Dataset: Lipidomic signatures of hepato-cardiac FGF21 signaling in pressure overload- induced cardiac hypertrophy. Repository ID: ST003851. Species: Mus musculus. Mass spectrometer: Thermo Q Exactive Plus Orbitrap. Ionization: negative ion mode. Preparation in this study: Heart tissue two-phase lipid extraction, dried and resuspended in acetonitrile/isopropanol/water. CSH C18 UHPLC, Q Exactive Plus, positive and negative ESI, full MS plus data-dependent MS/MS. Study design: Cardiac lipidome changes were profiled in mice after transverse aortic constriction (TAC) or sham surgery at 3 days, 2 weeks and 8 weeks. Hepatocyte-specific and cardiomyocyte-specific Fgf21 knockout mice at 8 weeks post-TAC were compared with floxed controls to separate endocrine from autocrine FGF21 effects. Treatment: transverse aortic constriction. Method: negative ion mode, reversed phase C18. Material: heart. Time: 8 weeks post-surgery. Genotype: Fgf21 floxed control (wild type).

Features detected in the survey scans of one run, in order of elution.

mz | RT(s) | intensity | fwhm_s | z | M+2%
744.601 | 627 | 1.2e5 | 8 | - | -
953.561 | 627 | 1.1e5 | 14 | 1 | -
775.514 | 627 | 1.0e5 | 14 | - | -
150.888 | 627 | 9.7e4 | 25 | - | -
924.492 | 627 | 7.9e4 | 11 | - | -
253.119 | 627 | 6.3e4 | 40 | - | -
513.019 | 627 | 6.1e4 | 50 | - | -
876.487 | 628 | 2.6e5 | 8 | 1 | 26
821.623 | 628 | 1.2e5 | 12 | - | -
831.652 | 628 | 7.9e4 | 16 | - | -
954.442 | 628 | 6.9e4 | 8 | - | -
953.442 | 628 | 6.4e4 | 4 | - | -
925.490 | 628 | 2.3e5 | 10 | 1 | 19
951.560 | 629 | 1.5e5 | 10 | - | -
756.556 | 629 | 1.4e5 | 13 | 1 | -
220.984 | 629 | 6.3e4 | 86 | - | -
163.888 | 629 | 6.2e4 | 22 | - | -
230.988 | 629 | 6.0e4 | 7 | - | -
762.601 | 630 | 3.0e5 | 20 | 1 | -
830.649 | 630 | 2.9e5 | 14 | - | -
843.593 | 630 | 2.7e5 | 41 | 1 | -
820.619 | 630 | 2.6e5 | 12 | - | -
743.611 | 630 | 2.3e5 | 13 | - | -
839.620 | 630 | 2.0e5 | 25 | - | -
729.616 | 630 | 1.8e5 | 31 | - | -
952.560 | 630 | 1.8e5 | 16 | - | -
235.931 | 630 | 6.6e4 | 177 | - | -
245.004 | 630 | 6.6e4 | 49 | - | -
487.021 | 631 | 6.5e4 | 101 | - | -
861.595 | 632 | 1.4e5 | 39 | - | -
816.614 | 633 | 3.2e5 | 18 | - | -
702.546 | 633 | 1.6e5 | 16 | - | -
279.172 | 633 | 9.9e4 | 74 | - | -
161.888 | 633 | 9.1e4 | 73 | - | -
802.577 | 633 | 9.0e4 | 10 | - | -
746.614 | 633 | 9.8e4 | 14 | - | -
788.561 | 634 | 4.2e5 | 11 | 1 | 13
806.573 | 634 | 2.1e5 | 5 | 1 | -
817.617 | 636 | 1.8e5 | 16 | - | -
703.549 | 637 | 7.4e4 | 18 | - | -
212.997 | 637 | 6.6e4 | 18 | - | -
201.858 | 638 | 2.1e5 | 15 | - | -
245.824 | 638 | 1.8e5 | 13 | - | -
333.857 | 638 | 1.4e5 | 13 | - | -
746.572 | 638 | 6.5e4 | 11 | - | -
336.856 | 639 | 2.4e5 | 13 | - | -
334.856 | 639 | 1.6e5 | 12 | - | -
332.856 | 639 | 8.7e4 | 13 | - | -
242.906 | 640 | 4.2e5 | 14 | - | -
244.897 | 640 | 3.7e5 | 9 | - | -
248.826 | 640 | 1.7e5 | 13 | - | -
198.864 | 640 | 1.2e5 | 13 | - | -
207.878 | 640 | 7.7e4 | 11 | - | -
202.856 | 640 | 6.7e4 | 12 | - | -
955.523 | 640 | 6.6e4 | 11 | - | -
171.884 | 640 | 6.0e4 | 9 | - | -
246.824 | 640 | 4.2e5 | 13 | - | -
243.824 | 640 | 3.0e5 | 13 | - | -
199.850 | 640 | 2.8e5 | 13 | - | -
245.895 | 640 | 2.8e5 | 11 | - | -
244.823 | 640 | 2.6e5 | 14 | - | -
242.823 | 640 | 1.6e5 | 14 | - | -
198.903 | 640 | 1.6e5 | 9 | - | -
330.858 | 640 | 1.4e5 | 11 | - | -
227.907 | 640 | 1.2e5 | 12 | - | -
217.878 | 640 | 1.2e5 | 10 | - | -
335.857 | 640 | 9.9e4 | 12 | - | -
216.853 | 640 | 8.0e4 | 13 | - | -
240.825 | 641 | 2.5e5 | 14 | - | -
258.901 | 641 | 1.5e5 | 13 | - | -
183.916 | 641 | 1.4e5 | 14 | - | -
338.858 | 641 | 9.2e4 | 15 | - | -
182.918 | 641 | 7.2e4 | 15 | - | -
909.644 | 642 | 6.8e4 | 14 | - | -
174.887 | 642 | 6.2e4 | 177 | - | -
226.909 | 643 | 1.1e5 | 15 | - | -
358.848 | 643 | 7.3e4 | 14 | - | -
228.905 | 643 | 6.9e4 | 20 | - | -
359.846 | 643 | 1.1e5 | 11 | - | -
501.036 | 647 | 6.1e4 | 20 | - | -
212.997 | 648 | 8.1e4 | 11 | - | -
611.034 | 648 | 6.3e4 | 104 | - | -
172.889 | 650 | 8.1e4 | 154 | - | -
894.624 | 650 | 7.7e4 | 14 | - | -
230.988 | 650 | 6.7e4 | 28 | - | -
647.053 | 650 | 6.1e4 | 25 | - | -
842.465 | 651 | 6.5e4 | 6 | - | -
874.476 | 651 | 6.2e4 | 11 | - | -
875.474 | 652 | 1.9e5 | 10 | 1 | -
982.540 | 652 | 1.7e5 | 22 | 1 | -
565.049 | 652 | 6.7e4 | 79 | - | -
395.015 | 652 | 6.3e4 | 41 | - | -
795.629 | 652 | 6.0e4 | 5 | - | -
773.591 | 653 | 1.5e5 | 13 | - | -
826.471 | 653 | 1.2e5 | 10 | 1 | -
946.586 | 653 | 1.9e5 | 27 | - | -
746.616 | 653 | 1.5e5 | 30 | - | -
836.620 | 653 | 1.2e5 | 19 | - | -
900.596 | 654 | 1.3e5 | 22 | - | -
175.888 | 654 | 9.1e4 | 49 | - | -
515.015 | 654 | 7.4e4 | 78 | - | -
385.011 | 654 | 6.4e4 | 7 | - | -
499.021 | 654 | 5.9e4 | 18 | - | -
980.540 | 655 | 1.7e5 | 25 | - | -
551.034 | 655 | 6.9e4 | 98 | - | -
154.973 | 655 | 6.1e4 | 27 | - | -
947.589 | 655 | 1.3e5 | 26 | 1 | -
186.998 | 655 | 1.2e5 | 68 | - | -
772.587 | 656 | 2.6e5 | 13 | - | -
160.888 | 656 | 6.0e4 | 50 | - | -
822.581 | 657 | 1.4e5 | 22 | 1 | -
780.583 | 657 | 9.1e4 | 13 | - | -
769.624 | 657 | 7.0e4 | 8 | - | -
511.040 | 657 | 6.4e4 | 131 | - | -
849.599 | 658 | 2.4e5 | 28 | 1 | -
673.051 | 658 | 6.0e4 | 23 | - | -
870.624 | 659 | 7.5e4 | 18 | - | -
764.561 | 659 | 6.7e4 | 13 | - | -
369.036 | 659 | 6.0e4 | 51 | - | -
193.926 | 659 | 1.1e5 | 279 | - | -
981.538 | 660 | 2.5e5 | 24 | - | -
901.599 | 660 | 7.1e4 | 22 | - | -
655.041 | 660 | 6.0e4 | 28 | - | -
341.858 | 661 | 8.5e4 | 55 | - | -
180.972 | 661 | 8.0e4 | 122 | - | -
772.570 | 661 | 7.7e4 | 13 | - | -
163.912 | 661 | 7.7e4 | 30 | - | -
331.003 | 661 | 6.1e4 | 14 | - | -
593.044 | 661 | 6.5e4 | 86 | - | -
342.856 | 663 | 1.3e5 | 54 | - | -
245.004 | 663 | 6.8e4 | 20 | - | -
477.038 | 665 | 6.3e4 | 7 | - | -
421.012 | 665 | 6.1e4 | 76 | - | -
246.824 | 665 | 2.7e5 | 4 | - | -
627.532 | 667 | 2.3e5 | 9 | 1 | -
768.556 | 669 | 1.5e5 | 10 | 1 | -
724.520 | 669 | 1.2e5 | 9 | 1 | -
212.997 | 669 | 6.8e4 | 70 | - | -
722.551 | 669 | 6.1e4 | 12 | - | -
226.909 | 672 | 1.2e5 | 35 | - | -
572.433 | 674 | 8.7e4 | 9 | - | -
359.846 | 675 | 1.0e5 | 76 | - | -
882.624 | 676 | 3.8e5 | 17 | 1 | -
228.905 | 677 | 8.6e4 | 46 | - | -
215.845 | 679 | 7.2e4 | 111 | - | -
230.988 | 679 | 6.1e4 | 15 | - | -
802.577 | 683 | 2.2e5 | 11 | 1 | -
908.640 | 683 | 1.3e5 | 22 | 1 | -
543.047 | 683 | 5.9e4 | 134 | - | -
649.455 | 684 | 3.8e5 | 11 | 1 | 12
178.858 | 684 | 1.2e5 | 31 | - | -
764.561 | 684 | 9.8e4 | 10 | 1 | -
389.006 | 684 | 7.1e4 | 76 | - | -
760.567 | 684 | 6.5e4 | 15 | - | -
218.877 | 690 | 1.4e5 | 123 | - | -
160.885 | 691 | 1.9e5 | 219 | - | -
790.577 | 694 | 9.2e4 | 13 | 1 | -
914.604 | 694 | 6.0e4 | 8 | 1 | -
227.907 | 695 | 1.8e5 | 112 | - | -
800.627 | 696 | 2.1e5 | 10 | 1 | -
753.564 | 698 | 1.5e5 | 14 | - | -
878.593 | 698 | 1.2e5 | 9 | - | -
178.858 | 698 | 1.0e5 | 5 | - | -
307.002 | 698 | 6.1e4 | 151 | - | -
212.910 | 699 | 1.2e5 | 125 | - | -
850.562 | 699 | 6.6e4 | 99 | 1 | -
417.017 | 699 | 6.5e4 | 27 | - | -
806.572 | 700 | 2.2e5 | 13 | 1 | 20
752.561 | 701 | 3.1e5 | 15 | - | -
805.645 | 701 | 3.1e5 | 15 | 1 | 15
653.548 | 701 | 1.6e5 | 11 | 1 | -
750.534 | 701 | 8.0e4 | 8 | 1 | -
177.888 | 701 | 6.8e4 | 204 | - | -
194.988 | 701 | 6.3e4 | 58 | - | -
884.640 | 702 | 1.4e5 | 19 | 1 | -
714.545 | 702 | 8.8e4 | 14 | - | -
812.544 | 702 | 6.0e4 | 12 | - | -
782.572 | 703 | 6.8e4 | 13 | - | -
892.487 | 704 | 7.0e4 | 13 | - | -
893.486 | 705 | 1.1e5 | 13 | 1 | -
844.481 | 705 | 8.6e4 | 13 | 1 | -
245.816 | 705 | 7.9e4 | 37 | - | -
349.817 | 706 | 9.7e4 | 88 | - | -
159.884 | 707 | 3.2e5 | 216 | - | -
155.886 | 707 | 2.6e5 | 214 | - | -
222.878 | 708 | 3.6e5 | 213 | - | -
198.864 | 708 | 2.2e5 | 111 | - | -
241.825 | 708 | 8.3e4 | 48 | - | -
157.884 | 708 | 1.7e5 | 212 | - | -
698.550 | 710 | 1.0e5 | 13 | - | -
178.858 | 711 | 1.2e5 | 11 | - | -
161.884 | 712 | 4.2e5 | 215 | - | -
376.836 | 712 | 1.0e5 | 107 | - | -
298.867 | 712 | 8.4e4 | 27 | - | -
176.858 | 712 | 7.2e4 | 43 | - | -
339.788 | 712 | 7.0e4 | 69 | - | -
161.893 | 713 | 3.7e5 | 174 | - | -
301.866 | 713 | 9.6e4 | 88 | - | -
764.561 | 713 | 2.4e5 | 13 | 1 | 15
1381.858 | 713 | 7.3e4 | 8 | 1 | -
